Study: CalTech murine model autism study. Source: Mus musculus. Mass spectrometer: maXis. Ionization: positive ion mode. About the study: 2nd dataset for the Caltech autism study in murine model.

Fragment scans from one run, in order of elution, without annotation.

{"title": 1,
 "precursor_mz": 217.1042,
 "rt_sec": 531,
 "masses": [84.9584, 98.0700, 153.9756, 217.1033],
 "heights": [0.053, 0.109, 0.065, 1.000]}

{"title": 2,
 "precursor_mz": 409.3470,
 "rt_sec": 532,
 "masses": [121.1022, 145.0993, 147.1194, 155.0122, 161.1342, 173.1328, 177.1689, 183.0466, 193.1546, 203.1802, 215.1808, 391.3325, 392.3224, 409.3476],
 "heights": [0.117, 0.112, 0.156, 0.409, 0.151, 0.124, 0.207, 0.290, 0.112, 0.231, 0.290, 0.131, 0.144, 1.000]}

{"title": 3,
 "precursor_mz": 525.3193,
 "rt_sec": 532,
 "masses": [142.0255, 147.1166, 155.0084, 184.0740, 201.1670, 229.0419, 353.3053, 354.3094, 381.3550, 382.3481, 467.3546, 489.2938, 490.3076, 507.3080],
 "heights": [0.382, 0.043, 0.084, 0.149, 0.058, 0.052, 1.000, 0.157, 0.097, 0.050, 0.064, 0.150, 0.060, 0.094]}

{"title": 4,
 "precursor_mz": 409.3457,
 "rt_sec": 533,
 "masses": [81.0688, 121.1048, 125.1001, 131.0829, 155.0087, 173.1288, 183.0416, 189.1623, 215.1836, 299.0006, 349.2732, 391.3333, 407.2206, 409.3452],
 "heights": [0.194, 0.306, 0.168, 0.147, 0.203, 0.181, 0.259, 0.310, 0.233, 0.177, 0.250, 0.203, 0.323, 1.000]}

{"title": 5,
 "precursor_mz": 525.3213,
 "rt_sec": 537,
 "masses": [95.0896, 142.0253, 155.0148, 184.0712, 353.3040, 355.3313, 381.3522, 382.3515, 465.3305, 466.3346, 489.3051, 507.3149, 523.3040, 523.3682],
 "heights": [0.098, 0.286, 0.119, 0.121, 1.000, 0.095, 0.100, 0.091, 0.140, 0.102, 0.102, 0.128, 0.114, 0.146]}

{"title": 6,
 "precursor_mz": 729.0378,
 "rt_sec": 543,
 "masses": [149.0100, 197.1182, 206.1252, 243.1435, 337.2040, 374.2582, 374.7599, 375.2604, 377.2661, 378.2698, 379.2706, 551.3976, 551.8990, 552.4044],
 "heights": [0.011, 0.014, 0.012, 0.028, 0.040, 0.208, 0.083, 0.028, 1.000, 0.198, 0.017, 0.072, 0.061, 0.017]}

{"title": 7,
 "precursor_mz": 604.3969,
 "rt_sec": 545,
 "masses": [137.0602, 147.0138, 173.0210, 177.1265, 198.0519, 206.1400, 216.0629, 217.0642, 263.1577, 329.0051, 354.2453, 491.8715, 602.4263, 604.3939],
 "heights": [0.049, 0.011, 0.026, 0.031, 0.107, 0.013, 1.000, 0.036, 0.017, 0.011, 0.013, 0.012, 0.015, 0.118]}

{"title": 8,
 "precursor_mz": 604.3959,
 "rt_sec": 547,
 "masses": [137.0603, 142.0303, 173.0184, 177.1237, 198.0495, 216.0618, 339.1678, 431.1910, 446.2108, 474.1993, 478.2420, 548.2425, 602.4190, 604.4034],
 "heights": [0.111, 0.045, 0.051, 0.056, 0.114, 1.000, 0.046, 0.048, 0.067, 0.082, 0.047, 0.065, 0.077, 0.125]}

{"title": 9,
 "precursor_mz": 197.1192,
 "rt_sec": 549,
 "masses": [79.0528, 81.0694, 83.0819, 98.9736, 112.9755, 131.0040, 131.9493, 149.0098, 167.0219, 169.9914, 171.0078, 172.9760, 173.9808, 197.1170],
 "heights": [0.121, 0.109, 0.073, 0.174, 0.073, 0.368, 0.077, 1.000, 0.721, 0.089, 0.089, 0.085, 0.150, 0.672]}

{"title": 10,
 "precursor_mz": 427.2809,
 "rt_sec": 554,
 "masses": [93.0677, 135.1156, 167.1069, 189.1263, 279.1638, 317.1389, 336.2884, 351.0453, 364.6620, 409.2363, 409.3437, 411.3360, 425.2694, 427.2788],
 "heights": [0.070, 0.039, 0.059, 0.042, 0.042, 0.073, 0.054, 0.040, 0.047, 0.042, 0.047, 0.059, 0.054, 1.000]}

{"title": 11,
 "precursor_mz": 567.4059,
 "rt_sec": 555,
 "masses": [133.1023, 135.1172, 145.0502, 149.1321, 163.1485, 189.1657, 191.1775, 201.1643, 203.1792, 215.1806, 217.1946, 423.3624, 424.3652, 565.2780],
 "heights": [0.063, 0.048, 0.117, 0.048, 0.058, 0.058, 0.045, 0.176, 0.136, 0.067, 0.051, 1.000, 0.299, 0.110]}

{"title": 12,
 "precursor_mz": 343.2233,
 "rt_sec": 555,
 "masses": [76.0383, 81.0690, 86.0613, 109.1033, 147.1150, 165.1296, 180.9787, 223.1726, 231.2068, 240.2319, 261.2169, 282.2789, 301.9254, 343.2227],
 "heights": [0.099, 0.131, 0.087, 0.102, 0.104, 0.087, 0.090, 0.081, 0.084, 0.087, 0.087, 0.200, 0.096, 1.000]}

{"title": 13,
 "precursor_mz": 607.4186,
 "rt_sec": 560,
 "masses": [113.0210, 165.0904, 166.0942, 177.1287, 190.1593, 219.1403, 279.2316, 299.1001, 315.2538, 423.3668, 431.3882, 432.3899, 519.2467, 547.2397],
 "heights": [0.045, 1.000, 0.053, 0.051, 0.033, 0.034, 0.055, 0.035, 0.052, 0.037, 0.535, 0.167, 0.034, 0.049]}

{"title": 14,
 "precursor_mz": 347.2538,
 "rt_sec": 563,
 "masses": [137.1290, 156.0753, 159.0373, 169.0788, 212.8565, 213.9341, 216.1368, 237.0593, 257.2541, 259.1516, 301.2115, 332.0294, 345.2330, 347.2574],
 "heights": [0.052, 0.037, 0.041, 0.037, 0.066, 0.044, 0.046, 0.052, 0.066, 0.048, 0.042, 0.055, 0.125, 1.000]}

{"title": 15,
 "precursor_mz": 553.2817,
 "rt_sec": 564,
 "masses": [104.1075, 124.9990, 142.0292, 184.0745, 184.1715, 258.1115, 381.2078, 461.2348, 465.2169, 527.4978, 535.2745, 536.2721, 551.2603, 553.2817],
 "heights": [0.042, 0.033, 0.039, 0.300, 0.041, 0.033, 0.038, 0.034, 0.038, 0.035, 0.073, 0.032, 0.097, 1.000]}

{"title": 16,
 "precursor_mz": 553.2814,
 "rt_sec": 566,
 "masses": [106.0477, 184.0733, 369.3367, 389.0922, 435.2131, 436.2293, 449.3017, 451.2423, 463.2157, 463.2543, 523.2747, 535.2698, 551.2610, 553.2794],
 "heights": [0.105, 0.561, 0.441, 0.079, 0.100, 0.080, 0.105, 0.121, 0.129, 0.098, 0.134, 0.086, 1.000, 0.873]}

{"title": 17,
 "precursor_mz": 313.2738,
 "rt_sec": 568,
 "masses": [96.0892, 109.1009, 113.1327, 123.1208, 137.1310, 141.0604, 162.0725, 165.9728, 188.9507, 195.0548, 241.2373, 275.2467, 276.0965, 313.2756],
 "heights": [0.062, 0.060, 0.062, 0.104, 0.143, 0.068, 0.083, 0.094, 0.130, 0.081, 0.083, 0.057, 0.060, 1.000]}

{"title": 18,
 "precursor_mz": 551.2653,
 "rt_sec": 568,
 "masses": [184.0699, 369.3346, 407.2220, 408.2278, 422.2386, 423.2531, 435.2183, 442.3789, 449.2357, 463.2146, 495.2688, 523.2687, 524.2768, 551.2654],
 "heights": [0.035, 0.081, 0.038, 0.029, 0.064, 0.056, 0.078, 0.031, 0.028, 0.047, 0.032, 0.117, 0.038, 1.000]}

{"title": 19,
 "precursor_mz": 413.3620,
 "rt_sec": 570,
 "masses": [87.0784, 97.1023, 111.1123, 127.0381, 205.1956, 256.0763, 306.1550, 312.1904, 331.2125, 353.2625, 394.3465, 411.2426, 411.7882, 413.3650],
 "heights": [0.057, 0.132, 0.081, 0.094, 0.067, 0.059, 0.065, 0.057, 0.116, 0.059, 0.132, 0.085, 0.065, 1.000]}

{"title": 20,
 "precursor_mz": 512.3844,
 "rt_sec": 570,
 "masses": [84.0889, 107.0867, 121.1016, 135.1183, 142.0258, 161.1293, 219.2098, 237.2218, 255.2376, 259.2445, 287.2749, 369.3502, 370.3553, 512.3807],
 "heights": [0.035, 0.038, 0.040, 0.030, 1.000, 0.046, 0.051, 0.073, 0.055, 0.041, 0.030, 0.166, 0.073, 0.108]}

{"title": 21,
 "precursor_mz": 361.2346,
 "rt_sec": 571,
 "masses": [91.0549, 119.0871, 177.0887, 193.1287, 207.0609, 209.0330, 279.1371, 311.1200, 333.2999, 341.6800, 343.2226, 359.2470, 359.2726, 361.2343],
 "heights": [0.157, 0.064, 0.071, 0.111, 0.066, 0.076, 0.079, 0.054, 0.064, 0.066, 0.088, 0.084, 0.103, 1.000]}

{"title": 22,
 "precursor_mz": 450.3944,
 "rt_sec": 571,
 "masses": [137.0592, 138.0636, 151.0746, 299.2410, 389.2502, 389.3416, 390.3440, 391.3552, 397.3501, 413.3415, 416.3636, 430.3749, 448.2793, 450.3989],
 "heights": [1.000, 0.095, 0.041, 0.012, 0.012, 0.757, 0.188, 0.025, 0.020, 0.012, 0.014, 0.012, 0.013, 0.066]}

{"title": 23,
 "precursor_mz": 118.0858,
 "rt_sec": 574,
 "masses": [76.9311, 118.0857],
 "heights": [0.084, 1.000]}

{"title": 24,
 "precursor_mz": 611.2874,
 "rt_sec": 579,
 "masses": [367.1990, 477.2281, 478.2362, 479.2485, 489.2220, 549.2493, 550.2549, 551.2610, 552.2802, 561.2496, 593.2761, 609.2701, 609.3435, 611.2855],
 "heights": [0.051, 0.061, 0.048, 0.053, 0.046, 0.059, 0.047, 0.058, 0.066, 0.059, 0.079, 0.281, 0.128, 1.000]}

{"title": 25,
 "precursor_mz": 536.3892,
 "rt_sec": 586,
 "masses": [83.0868, 104.1082, 142.0255, 149.0584, 184.0771, 229.1928, 240.0977, 255.2129, 293.1238, 311.2770, 391.1472, 395.3759, 524.8170, 533.3804],
 "heights": [0.051, 0.044, 1.000, 0.036, 0.040, 0.053, 0.041, 0.039, 0.032, 0.036, 0.032, 0.088, 0.034, 0.051]}

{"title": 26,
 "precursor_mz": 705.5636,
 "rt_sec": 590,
 "masses": [184.0728, 349.2709, 350.2742, 351.2789, 379.2802, 380.2854],
 "heights": [0.012, 1.000, 0.225, 0.020, 0.105, 0.017]}

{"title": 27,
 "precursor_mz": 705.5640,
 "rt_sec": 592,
 "masses": [184.0731, 345.2419, 346.2386, 349.2048, 349.2717, 350.2733, 351.2776, 379.2804, 380.2854, 563.5030, 703.5668],
 "heights": [0.052, 0.053, 0.040, 0.019, 1.000, 0.212, 0.031, 0.104, 0.029, 0.014, 0.016]}

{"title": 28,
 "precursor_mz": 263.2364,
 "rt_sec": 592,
 "masses": [83.0811, 85.0612, 95.0878, 119.0821, 133.1013, 137.0986, 137.1203, 149.1393, 166.0994, 234.1309, 245.1593, 245.2276, 247.2260, 263.2385],
 "heights": [0.093, 0.067, 0.062, 0.080, 0.119, 0.065, 0.071, 0.069, 0.062, 0.060, 0.099, 0.067, 0.058, 1.000]}

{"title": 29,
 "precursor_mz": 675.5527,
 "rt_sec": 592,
 "masses": [337.2046, 340.2246, 345.2402, 346.2426, 349.2111, 349.2717, 350.2329, 350.2769, 537.4842, 538.4957, 547.4212, 672.4622, 673.4426, 673.4595],
 "heights": [0.061, 0.073, 0.157, 0.264, 0.063, 1.000, 0.058, 0.153, 0.180, 0.151, 0.063, 0.094, 0.075, 0.078]}

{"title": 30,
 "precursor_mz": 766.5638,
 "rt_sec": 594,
 "masses": [110.0625, 126.0220, 161.1307, 184.0712, 263.1431, 287.1163, 337.2498, 355.2668, 462.2684, 463.2632, 480.2777, 481.2785, 498.2811, 499.2874],
 "heights": [0.076, 0.365, 0.071, 0.214, 0.074, 0.065, 0.181, 0.166, 0.334, 0.113, 1.000, 0.372, 0.271, 0.201]}

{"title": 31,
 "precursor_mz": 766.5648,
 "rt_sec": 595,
 "masses": [123.0806, 126.0214, 175.1089, 184.0698, 337.2519, 338.2547, 355.2731, 437.1975, 462.2719, 464.2730, 480.2802, 481.2804, 498.2923, 499.2907],
 "heights": [0.129, 0.754, 0.186, 0.198, 0.357, 0.141, 0.166, 0.196, 0.298, 0.159, 1.000, 0.203, 0.303, 0.216]}

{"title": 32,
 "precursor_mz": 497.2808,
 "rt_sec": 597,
 "masses": [121.1012, 163.1103, 175.1535, 216.1387, 322.3460, 365.1802, 372.2074, 437.3354, 441.2139, 480.2814, 484.3031, 494.3673, 495.3676, 497.2742],
 "heights": [0.099, 0.097, 0.085, 0.088, 0.085, 0.088, 0.088, 0.184, 0.113, 0.115, 0.099, 0.099, 0.145, 1.000]}

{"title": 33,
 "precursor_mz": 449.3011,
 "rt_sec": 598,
 "masses": [98.9848, 127.0163, 137.0605, 155.0104, 156.0111, 182.0796, 183.0430, 184.0417, 199.0322, 201.0580, 237.2051, 275.1511, 447.2625, 449.3027],
 "heights": [0.147, 0.318, 0.120, 0.777, 0.141, 0.188, 1.000, 0.185, 0.117, 0.188, 0.307, 0.130, 0.163, 0.527]}

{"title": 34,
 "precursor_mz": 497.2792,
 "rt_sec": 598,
 "masses": [89.0231, 133.0952, 175.1480, 189.1659, 203.1778, 217.1896, 218.1603, 393.3517, 403.3594, 437.3393, 458.1260, 464.2078, 495.3737, 497.2822],
 "heights": [0.185, 0.111, 0.128, 0.128, 0.170, 0.111, 0.119, 0.185, 0.114, 0.153, 0.114, 0.131, 0.193, 1.000]}

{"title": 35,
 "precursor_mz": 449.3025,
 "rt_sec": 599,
 "masses": [98.9847, 127.0158, 136.0754, 137.0028, 137.0573, 155.0106, 156.0147, 182.0830, 183.0417, 201.0521, 323.3008, 447.2340, 447.2755, 449.3065],
 "heights": [0.175, 0.072, 0.118, 0.071, 0.085, 0.722, 0.065, 0.060, 1.000, 0.168, 0.062, 0.061, 0.069, 0.245]}

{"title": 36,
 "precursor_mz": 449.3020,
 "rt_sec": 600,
 "masses": [83.0866, 97.0990, 98.9848, 109.0988, 123.1190, 127.0161, 137.0587, 155.0107, 182.0804, 183.0415, 201.0522, 323.3034, 411.3597, 449.3010],
 "heights": [0.101, 0.071, 0.227, 0.162, 0.080, 0.183, 0.085, 0.641, 0.131, 1.000, 0.243, 0.117, 0.069, 0.423]}

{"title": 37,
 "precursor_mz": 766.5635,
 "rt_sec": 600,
 "masses": [126.0225, 184.0706, 199.1449, 325.2508, 337.2553, 338.2553, 355.2597, 462.2655, 463.2720, 480.2785, 481.2812, 482.2777, 498.2849, 499.2908],
 "heights": [0.494, 0.217, 0.134, 0.103, 0.184, 0.113, 0.214, 0.323, 0.110, 1.000, 0.259, 0.104, 0.464, 0.111]}

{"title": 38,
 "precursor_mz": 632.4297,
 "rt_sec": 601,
 "masses": [101.0781, 116.0743, 137.0552, 149.1324, 161.1282, 173.0306, 198.0487, 216.0618, 267.2160, 304.2245, 336.2381, 355.3244, 538.5504, 629.3959],
 "heights": [0.049, 0.049, 0.046, 0.048, 0.098, 0.069, 0.098, 1.000, 0.046, 0.048, 0.049, 0.045, 0.045, 0.049]}

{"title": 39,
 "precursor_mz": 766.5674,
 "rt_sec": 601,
 "masses": [126.0205, 131.0844, 159.1180, 184.0761, 185.1277, 319.2390, 337.2535, 355.2639, 462.2695, 480.2791, 481.2894, 482.2682, 498.2854, 766.5611],
 "heights": [0.458, 0.072, 0.168, 0.175, 0.080, 0.099, 0.218, 0.172, 0.354, 1.000, 0.148, 0.141, 0.309, 0.083]}

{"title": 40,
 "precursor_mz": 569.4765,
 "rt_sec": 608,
 "masses": [111.1194, 121.1026, 133.0980, 147.1172, 153.1300, 235.2041, 245.2268, 253.2138, 254.2142, 271.2283, 272.2280, 281.2481, 299.2572, 569.4737],
 "heights": [0.208, 0.169, 0.161, 0.167, 0.161, 0.769, 0.138, 0.883, 0.198, 1.000, 0.193, 0.834, 0.410, 0.253]}

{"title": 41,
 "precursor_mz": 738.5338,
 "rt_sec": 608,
 "masses": [126.0212, 159.1140, 161.1306, 184.0784, 199.1473, 337.2494, 355.2641, 462.2667, 463.2558, 480.2780, 481.2722, 498.2879, 499.2883, 735.5764],
 "heights": [0.533, 0.085, 0.119, 0.089, 0.088, 0.229, 0.133, 0.219, 0.083, 1.000, 0.234, 0.315, 0.102, 0.094]}

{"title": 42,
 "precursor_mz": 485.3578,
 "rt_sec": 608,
 "masses": [157.0992, 161.1310, 194.9283, 200.1502, 216.1991, 313.2741, 314.2493, 346.2489, 449.3420, 482.3358, 482.3709, 483.2563, 483.3428, 485.3620],
 "heights": [0.052, 0.043, 0.043, 0.048, 0.048, 0.117, 0.053, 0.059, 0.092, 0.050, 0.057, 0.059, 0.053, 1.000]}

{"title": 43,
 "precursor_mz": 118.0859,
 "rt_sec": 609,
 "masses": [94.9431, 103.9548, 118.0873],
 "heights": [0.054, 0.066, 1.000]}

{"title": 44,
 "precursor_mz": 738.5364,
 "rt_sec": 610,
 "masses": [126.0205, 159.1177, 184.0728, 199.1477, 337.2554, 338.2531, 355.2605, 462.2647, 480.2771, 481.2779, 498.2857, 499.2899, 735.4659, 735.5495],
 "heights": [0.648, 0.165, 0.354, 0.130, 0.373, 0.123, 0.271, 0.296, 1.000, 0.331, 0.308, 0.214, 0.109, 0.125]}

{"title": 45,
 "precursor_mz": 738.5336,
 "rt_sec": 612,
 "masses": [126.0208, 184.0717, 208.0661, 337.2513, 355.2628, 356.2712, 462.2670, 480.2184, 480.2757, 481.2859, 482.2780, 498.2888, 735.4786, 735.5162],
 "heights": [0.610, 0.251, 0.107, 0.338, 0.143, 0.079, 0.286, 0.097, 1.000, 0.249, 0.162, 0.397, 0.097, 0.091]}

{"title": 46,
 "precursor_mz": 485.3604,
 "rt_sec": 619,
 "masses": [95.0843, 103.0749, 239.2367, 240.2385, 257.2469, 258.2528, 275.2595, 276.2544, 341.2461, 354.2808, 482.3650, 483.3373, 483.3676, 485.3599],
 "heights": [0.012, 0.006, 0.047, 0.007, 0.121, 0.011, 0.043, 0.006, 0.009, 0.006, 0.010, 0.021, 0.022, 1.000]}

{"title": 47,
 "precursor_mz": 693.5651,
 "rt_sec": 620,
 "masses": [239.2333, 351.2906, 352.2910, 353.2773, 357.2790, 363.2871, 365.3029, 366.3036, 551.5150, 690.4514, 691.4066, 691.4612, 691.5662, 693.5649],
 "heights": [0.025, 0.097, 0.026, 0.026, 0.020, 0.027, 0.049, 0.027, 0.023, 0.031, 0.023, 0.046, 0.041, 1.000]}

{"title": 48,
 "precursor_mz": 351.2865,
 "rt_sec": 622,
 "masses": [123.0785, 133.1003, 179.1452, 193.0841, 226.0632, 230.1064, 236.1533, 265.1814, 293.2125, 331.2409, 348.2993, 349.2758, 349.7064, 351.2880],
 "heights": [0.147, 0.023, 0.045, 0.027, 0.023, 0.027, 0.021, 0.030, 0.102, 0.024, 0.027, 0.417, 0.022, 1.000]}

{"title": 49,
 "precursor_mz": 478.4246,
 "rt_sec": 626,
 "masses": [135.1180, 137.0599, 138.0646, 154.9983, 207.1363, 395.2979, 417.3058, 417.3716, 418.3761, 419.3797, 439.1200, 441.4120, 476.2923, 478.4215],
 "heights": [0.023, 1.000, 0.094, 0.015, 0.014, 0.015, 0.021, 0.897, 0.170, 0.049, 0.014, 0.021, 0.023, 0.051]}

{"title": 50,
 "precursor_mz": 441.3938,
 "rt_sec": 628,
 "masses": [97.1016, 111.1173, 137.1236, 145.1096, 189.0897, 377.3223, 399.2470, 403.3599, 418.7536, 423.3870, 439.1794, 439.2235, 439.3169, 441.3977],
 "heights": [0.097, 0.159, 0.089, 0.085, 0.082, 0.099, 0.099, 0.089, 0.111, 0.087, 0.085, 0.109, 0.113, 1.000]}

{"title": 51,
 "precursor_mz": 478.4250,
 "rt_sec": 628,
 "masses": [87.0321, 115.0787, 137.0591, 138.0636, 139.0648, 149.1347, 289.2173, 307.1064, 417.3157, 417.3733, 418.3763, 419.3776, 476.2981, 478.4240],
 "heights": [0.015, 0.023, 1.000, 0.086, 0.015, 0.018, 0.017, 0.016, 0.039, 0.916, 0.194, 0.040, 0.018, 0.068]}

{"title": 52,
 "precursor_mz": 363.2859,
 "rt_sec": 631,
 "masses": [161.1343, 206.9859, 207.1804, 248.1545, 254.9871, 263.2003, 275.1636, 303.7290, 306.2455, 325.3012, 357.2445, 361.1438, 361.3113, 363.2852],
 "heights": [0.013, 0.023, 0.015, 0.017, 0.014, 0.017, 0.017, 0.016, 0.014, 0.016, 0.013, 0.022, 0.023, 1.000]}

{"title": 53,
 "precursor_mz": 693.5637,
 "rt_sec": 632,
 "masses": [184.0713, 227.1781, 281.2491, 282.2798, 313.2747, 314.1726, 353.2618, 363.2906, 373.2730, 552.5035, 690.5072, 691.4609, 691.5731, 693.5646],
 "heights": [0.020, 0.021, 0.026, 0.045, 0.044, 0.028, 0.035, 0.038, 0.020, 0.029, 0.021, 0.039, 0.067, 1.000]}

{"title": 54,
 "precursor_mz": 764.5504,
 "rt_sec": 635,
 "masses": [126.0226, 147.1223, 184.0734, 185.0751, 337.2468, 462.2684, 463.2725, 480.2765, 481.2805, 482.2716, 498.2873, 760.5911, 761.5862, 762.5980],
 "heights": [0.423, 0.114, 1.000, 0.084, 0.168, 0.406, 0.097, 0.772, 0.267, 0.084, 0.274, 0.162, 0.199, 0.121]}

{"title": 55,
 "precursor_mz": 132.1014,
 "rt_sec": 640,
 "masses": [78.9960, 86.0974, 97.0086, 106.0144, 108.1011, 115.9619, 126.9687, 132.1035],
 "heights": [0.151, 1.000, 0.416, 0.114, 0.137, 0.201, 0.087, 0.562]}

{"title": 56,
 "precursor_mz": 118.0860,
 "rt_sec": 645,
 "masses": [94.9419, 118.0868],
 "heights": [0.303, 1.000]}

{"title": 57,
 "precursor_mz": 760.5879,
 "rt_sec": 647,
 "masses": [125.0001, 184.0739, 185.0755, 195.1143, 337.2528, 349.2677, 353.1813, 355.2650, 431.3125, 432.3118, 480.2751, 498.2882, 758.5679, 760.5836],
 "heights": [0.030, 1.000, 0.057, 0.031, 0.035, 0.104, 0.027, 0.033, 0.167, 0.048, 0.083, 0.028, 0.031, 0.234]}

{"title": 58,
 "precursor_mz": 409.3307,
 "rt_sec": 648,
 "masses": [85.1007, 151.0748, 163.0760, 165.0905, 177.0910, 251.1664, 265.1804, 279.1948, 293.2105, 307.2272, 321.2400, 373.3111, 391.3199, 409.3340],
 "heights": [0.566, 0.512, 0.220, 0.423, 0.506, 0.309, 0.286, 0.260, 0.305, 0.287, 0.257, 0.220, 0.263, 1.000]}

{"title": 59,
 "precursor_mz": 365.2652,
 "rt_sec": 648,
 "masses": [99.1190, 107.0848, 149.0217, 184.8380, 188.9977, 195.0566, 200.1663, 280.2623, 308.8943, 326.2918, 354.2403, 356.2293, 363.2407, 365.2660],
 "heights": [0.034, 0.058, 0.070, 0.051, 0.036, 0.037, 0.052, 0.055, 0.047, 0.039, 0.063, 0.047, 0.051, 1.000]}

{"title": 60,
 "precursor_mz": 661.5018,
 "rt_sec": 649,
 "masses": [154.9998, 216.0632, 252.0774, 257.1810, 299.2613, 337.2324, 338.2387, 347.2539, 348.2660, 523.4750, 524.5006, 658.4891, 659.4663, 661.5020],
 "heights": [0.058, 0.034, 0.032, 0.032, 0.081, 0.703, 0.122, 0.212, 0.062, 0.039, 0.064, 0.044, 0.084, 1.000]}

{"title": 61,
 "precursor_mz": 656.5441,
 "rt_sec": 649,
 "masses": [95.0838, 123.1167, 124.0876, 137.1328, 223.1688, 261.2205, 279.2308, 297.2429, 315.2522, 316.2572, 325.2731, 337.2326, 347.2460, 653.4709],
 "heights": [0.462, 0.304, 0.229, 0.265, 0.213, 0.375, 0.929, 0.644, 0.375, 0.328, 0.593, 1.000, 0.233, 0.308]}

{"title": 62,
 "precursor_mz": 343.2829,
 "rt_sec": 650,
 "masses": [95.0847, 141.1797, 153.1319, 205.1936, 223.2021, 245.2335, 269.2509, 284.1958, 297.2419, 309.2738, 315.2537, 316.2575, 341.2979, 343.2860],
 "heights": [0.058, 0.052, 0.043, 0.061, 0.139, 0.046, 0.072, 0.046, 0.108, 0.064, 1.000, 0.136, 0.059, 0.083]}

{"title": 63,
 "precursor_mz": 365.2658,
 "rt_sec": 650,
 "masses": [97.1001, 149.0214, 160.9708, 169.0159, 181.0506, 195.0690, 204.0338, 228.2211, 233.9936, 259.9981, 299.1986, 310.1396, 363.2090, 365.2649],
 "heights": [0.250, 0.103, 0.112, 0.103, 0.143, 0.103, 0.098, 0.138, 0.107, 0.103, 0.103, 0.098, 0.165, 1.000]}

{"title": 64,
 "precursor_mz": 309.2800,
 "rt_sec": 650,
 "masses": [95.0755, 109.1058, 111.1151, 119.0851, 121.0286, 123.1172, 137.1327, 243.1119, 270.2801, 274.0857, 275.0682, 275.2791, 293.2808, 309.2816],
 "heights": [0.471, 0.600, 0.400, 0.457, 0.857, 0.643, 0.571, 0.500, 0.872, 0.486, 0.457, 0.671, 0.443, 1.000]}

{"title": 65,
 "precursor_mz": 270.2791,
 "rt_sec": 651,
 "masses": [143.0838, 202.1194, 222.1133, 222.1716, 227.2789, 255.0889, 270.2763],
 "heights": [0.075, 0.093, 0.149, 0.041, 0.048, 0.060, 1.000]}

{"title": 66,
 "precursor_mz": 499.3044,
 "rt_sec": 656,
 "masses": [102.0987, 106.0633, 142.0766, 157.1116, 197.0823, 232.1308, 323.2542, 332.2190, 418.3564, 450.3619, 485.3626, 496.3761, 497.2690, 499.3032],
 "heights": [0.031, 0.035, 0.031, 0.037, 0.063, 0.031, 0.042, 0.040, 0.052, 0.034, 0.040, 0.035, 0.065, 1.000]}

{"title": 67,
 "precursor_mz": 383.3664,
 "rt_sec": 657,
 "masses": [97.1007, 107.0861, 109.1011, 121.1069, 135.1195, 161.1295, 201.1653, 214.1704, 229.1917, 259.2386, 300.2779, 313.2913, 321.3268, 383.3690],
 "heights": [0.129, 0.141, 0.097, 0.091, 0.185, 0.100, 0.111, 0.100, 0.135, 0.126, 0.135, 0.135, 0.097, 1.000]}

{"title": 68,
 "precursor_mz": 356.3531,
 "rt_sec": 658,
 "masses": [77.0008, 97.1013, 107.0507, 113.9620, 117.0705, 157.1173, 206.1643, 218.1204, 250.0823, 322.8301, 331.3030, 339.2865, 354.3143, 356.3549],
 "heights": [0.087, 0.083, 0.119, 0.099, 0.083, 0.099, 0.154, 0.083, 0.119, 0.091, 0.225, 0.095, 0.134, 1.000]}

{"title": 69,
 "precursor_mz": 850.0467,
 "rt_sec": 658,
 "masses": [120.0841, 185.0765, 245.9424, 309.2563, 385.2768, 502.2688, 545.3537, 563.9614, 675.9897, 807.9354, 808.0064, 809.0092, 846.6051, 847.5939],
 "heights": [0.078, 0.073, 0.090, 0.086, 0.084, 0.110, 0.073, 0.088, 0.138, 0.078, 1.000, 0.220, 0.144, 0.075]}

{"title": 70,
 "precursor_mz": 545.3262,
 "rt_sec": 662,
 "masses": [97.0925, 116.0710, 118.0785, 137.0578, 165.0911, 257.0829, 277.2159, 282.9220, 299.0591, 404.4332, 417.3690, 526.9720, 543.3820, 545.3244],
 "heights": [0.034, 0.046, 0.031, 0.118, 0.214, 0.036, 0.035, 0.035, 0.035, 0.031, 0.055, 0.042, 0.038, 1.000]}

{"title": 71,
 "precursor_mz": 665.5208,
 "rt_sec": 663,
 "masses": [299.2514, 312.2928, 326.3140, 495.2564, 506.4907, 522.4894, 523.4813, 524.5021, 525.5139, 526.5128, 647.4818, 663.4102, 663.5125, 665.5143],
 "heights": [0.112, 0.175, 0.138, 0.110, 0.100, 0.995, 0.515, 1.000, 0.375, 0.179, 0.130, 0.142, 0.944, 0.529]}

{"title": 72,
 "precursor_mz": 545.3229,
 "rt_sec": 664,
 "masses": [95.0840, 114.0613, 116.0731, 137.0587, 146.0580, 227.1657, 417.3702, 418.3672, 461.3775, 510.4586, 542.3802, 543.3192, 543.3755, 545.3221],
 "heights": [0.044, 0.046, 0.055, 0.159, 0.040, 0.049, 0.179, 0.071, 0.047, 0.049, 0.047, 0.043, 0.077, 1.000]}

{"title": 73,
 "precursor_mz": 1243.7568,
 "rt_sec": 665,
 "masses": [126.0567, 138.0543, 144.0666, 186.0759, 187.0811, 204.0854, 205.0897, 265.2714, 366.1400, 367.1450, 368.1425, 536.4990, 1225.7241, 1243.7537],
 "heights": [0.060, 0.054, 0.079, 0.268, 0.032, 0.372, 0.043, 0.039, 1.000, 0.141, 0.032, 0.056, 0.029, 0.123]}

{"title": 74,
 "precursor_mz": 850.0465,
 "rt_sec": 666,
 "masses": [86.0955, 87.0463, 121.8512, 155.0733, 208.0048, 451.9548, 527.8472, 534.3232, 563.9720, 675.9807, 807.9975, 808.9865, 848.5055, 850.0474],
 "heights": [0.045, 0.060, 0.055, 0.052, 0.057, 0.046, 0.052, 0.052, 0.050, 0.101, 1.000, 0.113, 0.117, 0.221]}

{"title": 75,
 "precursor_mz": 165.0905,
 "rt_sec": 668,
 "masses": [120.0820, 125.0821, 135.0837, 149.0725, 165.0909],
 "heights": [0.129, 0.048, 0.065, 0.035, 1.000]}

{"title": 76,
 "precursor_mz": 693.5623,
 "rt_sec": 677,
 "masses": [159.1153, 355.2703, 373.2771, 492.4786, 510.4877, 511.4853, 528.4942, 529.5065, 530.5123, 550.5170, 551.5133, 552.5044, 691.4696, 693.5651],
 "heights": [0.171, 0.138, 0.136, 0.217, 0.406, 0.106, 0.631, 0.201, 0.111, 0.126, 0.177, 0.135, 0.186, 1.000]}

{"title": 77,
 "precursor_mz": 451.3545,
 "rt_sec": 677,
 "masses": [123.0416, 155.0101, 165.0901, 172.0708, 183.0420, 221.2092, 240.1597, 361.3109, 403.3147, 448.3205, 449.2516, 449.3168, 449.3691, 451.3581],
 "heights": [0.543, 0.738, 0.395, 0.181, 0.562, 0.190, 0.167, 0.205, 0.424, 0.195, 0.281, 0.200, 0.205, 1.000]}

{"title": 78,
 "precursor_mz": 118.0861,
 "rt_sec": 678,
 "masses": [98.9578, 118.0867],
 "heights": [0.103, 1.000]}

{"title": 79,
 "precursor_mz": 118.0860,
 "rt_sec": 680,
 "masses": [116.9719, 117.9616, 118.0857],
 "heights": [0.220, 0.151, 1.000]}

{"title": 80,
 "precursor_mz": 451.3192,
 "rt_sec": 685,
 "masses": [81.0705, 139.1511, 155.0099, 171.1229, 183.0404, 200.1164, 201.0501, 215.9470, 325.3094, 408.2130, 449.2964, 449.3304, 449.3686, 451.3130],
 "heights": [0.100, 0.141, 0.873, 0.105, 1.000, 0.089, 0.122, 0.089, 0.103, 0.105, 0.292, 0.092, 0.105, 0.124]}

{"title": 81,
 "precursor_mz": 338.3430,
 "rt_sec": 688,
 "masses": [83.0873, 97.1018, 111.0807, 122.1077, 149.1306, 154.1320, 163.1498, 179.0519, 186.9015, 191.1774, 268.2654, 283.1206, 321.3177, 338.3430],
 "heights": [0.108, 0.132, 0.060, 0.070, 0.076, 0.058, 0.079, 0.064, 0.074, 0.086, 0.060, 0.084, 0.180, 1.000]}

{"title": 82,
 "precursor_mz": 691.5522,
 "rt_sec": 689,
 "masses": [147.1190, 213.1621, 227.1791, 245.1566, 337.2492, 355.2626, 356.2639, 357.2639, 373.2760, 551.5084, 637.5198, 638.5284, 655.5346, 656.5282],
 "heights": [0.075, 0.043, 0.052, 0.046, 0.050, 1.000, 0.261, 0.055, 0.070, 0.070, 0.180, 0.064, 0.090, 0.046]}

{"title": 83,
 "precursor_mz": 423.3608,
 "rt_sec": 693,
 "masses": [81.0677, 95.0865, 109.1044, 121.1006, 123.1189, 133.1019, 147.1155, 161.1333, 173.1326, 177.1678, 255.2144, 269.2253, 327.2714, 423.3632],
 "heights": [0.099, 0.136, 0.082, 0.140, 0.103, 0.137, 0.094, 0.080, 0.129, 0.091, 0.094, 0.129, 0.083, 1.000]}

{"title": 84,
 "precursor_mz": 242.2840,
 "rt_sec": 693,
 "masses": [205.1624, 242.2845],
 "heights": [0.049, 1.000]}

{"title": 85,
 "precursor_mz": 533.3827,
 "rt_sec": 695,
 "masses": [89.0406, 145.0269, 146.0328, 149.0599, 177.0123, 177.0542, 178.0583, 179.0575, 195.0648, 211.0652, 364.3022, 381.1817, 400.8526, 530.3788],
 "heights": [0.018, 0.159, 0.015, 0.038, 0.013, 1.000, 0.112, 0.028, 0.015, 0.012, 0.012, 0.012, 0.013, 0.016]}

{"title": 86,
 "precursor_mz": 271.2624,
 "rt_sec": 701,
 "masses": [117.0893, 123.9360, 135.1146, 148.9743, 157.1675, 166.9741, 172.0956, 176.1477, 235.1592, 243.2318, 244.2349, 246.0171, 261.1736, 261.2453],
 "heights": [0.073, 0.078, 0.089, 0.067, 0.067, 0.073, 0.070, 0.100, 0.094, 1.000, 0.315, 0.078, 0.076, 0.388]}

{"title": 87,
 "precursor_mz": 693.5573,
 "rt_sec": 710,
 "masses": [266.2837, 284.2964, 326.3037, 327.3134, 340.3201, 534.5188, 535.5323, 550.5186, 551.5123, 552.5344, 553.5345, 554.5399, 691.5381, 693.5527],
 "heights": [0.044, 0.049, 0.074, 0.042, 0.039, 0.091, 0.050, 0.242, 0.096, 1.000, 0.330, 0.065, 0.132, 0.354]}

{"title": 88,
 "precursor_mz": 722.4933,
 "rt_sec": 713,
 "masses": [184.0732, 383.1398, 439.2028, 495.2655, 496.2675, 551.3270, 578.5229, 607.3902, 608.3963, 663.4528, 664.4564, 685.4349, 686.4387, 719.5762],
 "heights": [0.415, 0.136, 0.221, 0.368, 0.146, 0.244, 0.181, 0.317, 0.105, 0.497, 0.204, 1.000, 0.215, 0.156]}

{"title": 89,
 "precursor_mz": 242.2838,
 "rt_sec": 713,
 "masses": [131.0725, 240.2336, 242.2798],
 "heights": [0.037, 0.060, 1.000]}

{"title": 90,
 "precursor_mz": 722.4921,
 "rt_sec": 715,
 "masses": [184.0724, 327.0772, 383.1403, 439.2044, 495.2662, 551.3306, 578.5216, 607.3899, 608.3942, 663.4543, 664.4521, 685.4374, 686.4407, 719.5792],
 "heights": [0.397, 0.132, 0.141, 0.246, 0.420, 0.366, 0.158, 0.334, 0.137, 0.660, 0.329, 1.000, 0.260, 0.267]}

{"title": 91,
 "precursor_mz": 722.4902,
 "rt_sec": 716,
 "masses": [184.0726, 383.1415, 439.2034, 495.2655, 496.2722, 551.3276, 578.5220, 607.3908, 608.3953, 663.4562, 664.4573, 685.4351, 686.4333, 719.5748],
 "heights": [0.292, 0.156, 0.291, 0.340, 0.136, 0.303, 0.136, 0.379, 0.148, 0.782, 0.332, 1.000, 0.290, 0.202]}
